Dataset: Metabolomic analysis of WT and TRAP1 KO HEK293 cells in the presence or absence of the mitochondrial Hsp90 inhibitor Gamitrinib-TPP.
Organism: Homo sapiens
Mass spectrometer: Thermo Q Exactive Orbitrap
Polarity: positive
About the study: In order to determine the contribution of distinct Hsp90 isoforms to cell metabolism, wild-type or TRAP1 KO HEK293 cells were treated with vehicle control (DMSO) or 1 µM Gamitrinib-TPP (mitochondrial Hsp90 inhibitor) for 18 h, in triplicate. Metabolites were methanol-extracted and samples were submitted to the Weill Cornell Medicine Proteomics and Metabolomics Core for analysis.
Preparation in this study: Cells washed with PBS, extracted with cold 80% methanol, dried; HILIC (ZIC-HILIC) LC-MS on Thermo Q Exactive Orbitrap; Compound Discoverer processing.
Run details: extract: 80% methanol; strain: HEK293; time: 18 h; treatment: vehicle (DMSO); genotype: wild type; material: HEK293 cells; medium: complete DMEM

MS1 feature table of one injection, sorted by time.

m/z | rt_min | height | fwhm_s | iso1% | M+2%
292.044 | 7.66 | 2.7e4 | 32 | - | -
369.134 | 7.66 | 2.6e4 | 9 | - | -
475.986 | 7.66 | 2.3e4 | 16 | - | -
610.184 | 7.66 | 2.1e4 | 112 | - | -
76.076 | 7.66 | 1.9e4 | 9 | - | -
251.068 | 7.66 | 1.9e4 | 18 | - | -
258.069 | 7.68 | 1.5e5 | 20 | 11 | -
293.078 | 7.68 | 1.4e5 | 39 | 13 | -
364.152 | 7.68 | 1.1e5 | 11 | 25 | -
345.187 | 7.68 | 8.2e4 | 13 | 30 | -
438.242 | 7.68 | 6.8e4 | 13 | 31 | -
214.091 | 7.68 | 6.2e4 | 22 | - | -
188.128 | 7.68 | 6.0e4 | 16 | - | -
257.116 | 7.68 | 4.7e4 | 14 | - | -
361.164 | 7.68 | 4.1e4 | 11 | - | -
476.201 | 7.68 | 3.9e4 | 10 | - | -
282.030 | 7.68 | 3.8e4 | 16 | - | -
298.061 | 7.68 | 3.4e4 | 16 | - | -
174.132 | 7.68 | 2.7e4 | 11 | - | -
100.051 | 7.68 | 2.5e4 | 102 | - | -
416.056 | 7.68 | 2.1e4 | 30 | - | -
394.063 | 7.68 | 2.1e4 | 10 | - | -
87.093 | 7.68 | 1.9e4 | 8 | - | -
502.410 | 7.68 | 1.8e4 | 10 | - | -
529.092 | 7.68 | 1.8e4 | 15 | - | -
137.080 | 7.68 | 1.7e4 | 8 | - | -
216.058 | 7.70 | 1.2e5 | 39 | - | -
348.174 | 7.70 | 6.9e4 | 13 | 28 | -
174.124 | 7.70 | 6.1e4 | 15 | - | -
261.043 | 7.70 | 5.5e4 | 18 | - | -
274.113 | 7.70 | 2.6e4 | 8 | - | -
252.102 | 7.70 | 2.4e4 | 18 | - | -
432.238 | 7.70 | 2.2e4 | 11 | - | -
173.165 | 7.70 | 2.0e4 | 66 | - | -
82.065 | 7.70 | 2.0e4 | 26 | - | -
364.033 | 7.70 | 1.9e4 | 11 | - | -
274.017 | 7.70 | 1.8e4 | 13 | - | -
146.118 | 7.70 | 1.7e4 | 61 | - | -
146.081 | 7.72 | 1.0e5 | 17 | - | -
168.063 | 7.72 | 8.5e4 | 11 | - | -
334.055 | 7.72 | 6.8e4 | 39 | - | -
135.109 | 7.72 | 2.2e4 | 14 | - | -
358.016 | 7.72 | 1.8e4 | 16 | - | -
142.061 | 7.72 | 1.7e4 | 17 | - | -
125.096 | 7.72 | 1.7e4 | 28 | - | -
196.058 | 7.74 | 4.6e4 | 10 | - | -
244.932 | 7.76 | 4.2e4 | 53 | - | -
244.079 | 7.76 | 1.9e4 | 31 | - | -
174.076 | 7.79 | 3.4e4 | 14 | - | -
138.055 | 7.81 | 1.3e5 | 26 | - | -
214.064 | 7.81 | 5.6e4 | 19 | - | -
156.065 | 7.81 | 3.6e4 | 14 | - | -
160.108 | 7.83 | 9.6e4 | 14 | - | -
133.133 | 7.83 | 2.8e4 | 17 | - | -
234.918 | 7.83 | 2.8e4 | 17 | - | -
140.969 | 7.83 | 2.7e4 | 13 | - | -
160.901 | 7.83 | 2.3e4 | 54 | - | -
286.943 | 7.83 | 1.7e4 | 12 | - | -
350.121 | 7.85 | 8.7e4 | 16 | 18 | -
372.103 | 7.85 | 2.8e4 | 14 | - | -
338.884 | 7.85 | 2.2e4 | 67 | - | -
207.028 | 7.85 | 2.1e4 | 18 | - | -
278.903 | 7.85 | 1.9e4 | 17 | - | -
328.139 | 7.87 | 2.4e5 | 14 | - | -
247.004 | 7.87 | 1.9e5 | 16 | 14 | 16
262.982 | 7.87 | 1.2e5 | 20 | - | -
168.946 | 7.87 | 9.3e4 | 18 | - | -
329.006 | 7.87 | 6.8e4 | 16 | - | -
199.001 | 7.87 | 5.1e4 | 43 | - | -
184.920 | 7.87 | 3.1e4 | 21 | - | -
302.974 | 7.87 | 2.0e4 | 20 | - | -
146.019 | 7.89 | 2.0e5 | 361 | - | -
208.025 | 7.89 | 3.0e4 | 18 | - | -
86.024 | 7.89 | 2.9e4 | 49 | - | -
286.996 | 7.89 | 2.2e4 | 13 | - | -
220.971 | 7.89 | 2.2e4 | 18 | - | -
184.133 | 7.89 | 1.7e4 | 34 | - | -
134.117 | 7.92 | 2.3e4 | 35 | - | -
175.108 | 7.94 | 1.9e4 | 16 | - | -
150.051 | 7.96 | 5.7e4 | 17 | - | -
152.071 | 7.96 | 5.4e4 | 69 | - | -
331.064 | 7.96 | 4.6e4 | 16 | - | -
222.112 | 7.96 | 4.5e4 | 18 | - | -
309.069 | 7.96 | 3.7e4 | 17 | - | -
244.093 | 7.96 | 3.2e4 | 18 | - | -
205.087 | 7.96 | 3.0e4 | 15 | - | -
303.065 | 7.96 | 2.9e4 | 15 | - | -
307.019 | 7.96 | 1.9e4 | 8 | - | -
230.231 | 7.96 | 1.7e4 | 54 | - | -
391.072 | 7.96 | 1.7e4 | 9 | - | -
265.035 | 7.98 | 5.1e4 | 15 | - | -
132.081 | 7.98 | 4.6e4 | 15 | - | -
287.087 | 7.98 | 3.7e4 | 15 | - | -
184.062 | 7.98 | 2.4e4 | 23 | - | -
325.047 | 7.98 | 2.3e4 | 14 | - | -
350.096 | 7.98 | 1.9e4 | 12 | - | -
186.112 | 8.00 | 1.1e5 | 17 | - | -
170.117 | 8.00 | 9.7e4 | 15 | 15 | -
144.081 | 8.00 | 5.2e4 | 14 | - | -
420.094 | 8.00 | 5.1e4 | 12 | - | -
170.060 | 8.00 | 3.9e4 | 12 | - | -
221.092 | 8.00 | 3.7e4 | 15 | - | -
276.144 | 8.00 | 3.0e4 | 27 | - | -
194.102 | 8.00 | 2.3e4 | 17 | - | -
146.060 | 8.03 | 1.1e5 | 17 | - | -
336.033 | 8.03 | 4.7e4 | 17 | - | -
218.092 | 8.03 | 2.9e4 | 15 | - | -
334.038 | 8.03 | 2.3e4 | 15 | - | -
206.095 | 8.03 | 2.0e4 | 14 | - | -
141.102 | 8.03 | 1.9e4 | 71 | - | -
316.080 | 8.03 | 1.8e4 | 57 | - | -
157.076 | 8.03 | 1.7e4 | 10 | - | -
338.118 | 8.05 | 3.4e4 | 18 | - | -
130.065 | 8.05 | 2.9e4 | 15 | - | -
398.099 | 8.05 | 2.7e4 | 13 | - | -
255.032 | 8.05 | 2.7e4 | 19 | - | -
270.008 | 8.05 | 2.3e4 | 15 | - | -
273.075 | 8.05 | 2.3e4 | 10 | - | -
205.105 | 8.05 | 1.8e4 | 17 | - | -
84.057 | 8.05 | 1.7e4 | 34 | - | -
151.058 | 8.07 | 1.2e5 | 15 | - | -
276.025 | 8.07 | 9.0e4 | 17 | - | -
206.040 | 8.07 | 7.3e4 | 12 | - | -
311.034 | 8.07 | 6.9e4 | 17 | - | -
289.053 | 8.07 | 5.6e4 | 18 | - | -
365.055 | 8.07 | 5.5e4 | 11 | - | -
209.996 | 8.07 | 4.7e4 | 17 | - | -
251.981 | 8.07 | 3.2e4 | 15 | - | -
295.057 | 8.07 | 3.2e4 | 15 | - | -
279.000 | 8.07 | 3.0e4 | 18 | - | -
321.078 | 8.07 | 2.7e4 | 10 | - | -
249.988 | 8.07 | 2.2e4 | 17 | - | -
425.063 | 8.07 | 2.1e4 | 9 | - | -
414.077 | 8.07 | 2.1e4 | 12 | - | -
134.031 | 8.07 | 1.9e4 | 9 | - | -
392.095 | 8.07 | 1.9e4 | 10 | - | -
232.049 | 8.09 | 1.3e5 | 15 | 14 | 14
316.136 | 8.09 | 1.2e5 | 15 | - | -
343.060 | 8.09 | 4.4e4 | 11 | - | -
270.058 | 8.09 | 3.8e4 | 17 | - | -
359.038 | 8.09 | 3.6e4 | 11 | - | -
203.103 | 8.09 | 3.4e4 | 13 | - | -
248.026 | 8.09 | 2.3e4 | 15 | - | -
290.269 | 8.09 | 1.9e4 | 43 | - | -
316.018 | 8.09 | 1.8e4 | 13 | - | -
310.000 | 8.09 | 1.8e4 | 19 | - | -
337.056 | 8.09 | 1.7e4 | 10 | - | -
254.031 | 8.11 | 1.4e5 | 18 | - | -
234.015 | 8.11 | 8.2e4 | 17 | - | -
148.043 | 8.11 | 4.0e4 | 14 | - | -
352.011 | 8.11 | 3.6e4 | 18 | - | -
299.986 | 8.11 | 2.8e4 | 17 | - | -
256.028 | 8.11 | 2.4e4 | 17 | - | -
136.006 | 8.11 | 2.3e4 | 17 | - | -
171.138 | 8.11 | 1.7e4 | 59 | - | -
204.134 | 8.13 | 1.5e5 | 17 | 10 | -
150.066 | 8.13 | 4.9e4 | 14 | - | -
150.048 | 8.13 | 3.4e4 | 10 | - | -
366.044 | 8.13 | 3.3e4 | 14 | - | -
176.029 | 8.13 | 2.9e4 | 18 | - | -
147.113 | 8.13 | 1.9e4 | 42 | - | -
218.936 | 8.13 | 1.7e4 | 15 | - | -
158.019 | 8.15 | 1.9e4 | 9 | - | -
100.039 | 8.17 | 4.1e4 | 101 | - | -
150.977 | 8.20 | 4.9e4 | 17 | - | -
334.964 | 8.20 | 3.3e4 | 17 | - | -
323.002 | 8.20 | 2.2e4 | 17 | - | -
316.954 | 8.20 | 2.0e4 | 17 | - | -
154.123 | 8.20 | 1.7e4 | 57 | - | -
250.981 | 8.20 | 1.7e4 | 19 | - | -
252.016 | 8.22 | 8.1e4 | 17 | - | -
307.025 | 8.22 | 6.5e4 | 13 | - | -
217.006 | 8.22 | 5.1e4 | 18 | - | -
195.011 | 8.22 | 3.2e4 | 19 | - | -
240.967 | 8.22 | 1.7e4 | 12 | - | -
236.038 | 8.24 | 2.0e5 | 22 | 11 | 17
194.118 | 8.24 | 1.8e5 | 278 | - | -
166.072 | 8.24 | 1.1e5 | 17 | - | -
277.014 | 8.24 | 1.1e5 | 23 | 13 | 14
292.992 | 8.24 | 6.4e4 | 18 | - | -
276.126 | 8.24 | 3.2e4 | 12 | - | -
156.985 | 8.24 | 2.3e4 | 14 | - | -
389.028 | 8.24 | 2.3e4 | 14 | - | -
174.995 | 8.24 | 2.1e4 | 21 | - | -
216.993 | 8.24 | 2.0e4 | 19 | - | -
129.102 | 8.26 | 5.7e4 | 55 | - | -
317.007 | 8.28 | 1.8e4 | 14 | - | -
359.017 | 8.30 | 4.0e4 | 17 | - | -
229.962 | 8.30 | 2.9e4 | 20 | - | -
321.913 | 8.30 | 2.6e4 | 63 | - | -
323.909 | 8.30 | 1.8e4 | 46 | - | -
225.029 | 8.33 | 4.3e4 | 23 | - | -
179.994 | 8.33 | 3.7e4 | 23 | - | -
178.134 | 8.33 | 2.8e4 | 27 | - | -
209.052 | 8.33 | 2.4e4 | 22 | - | -
235.004 | 8.33 | 2.3e4 | 23 | - | -
164.930 | 8.33 | 1.9e4 | 27 | - | -
144.927 | 8.35 | 1.9e5 | 25 | - | -
148.097 | 8.35 | 1.3e5 | 26 | 8 | -
344.984 | 8.35 | 3.4e4 | 18 | - | -
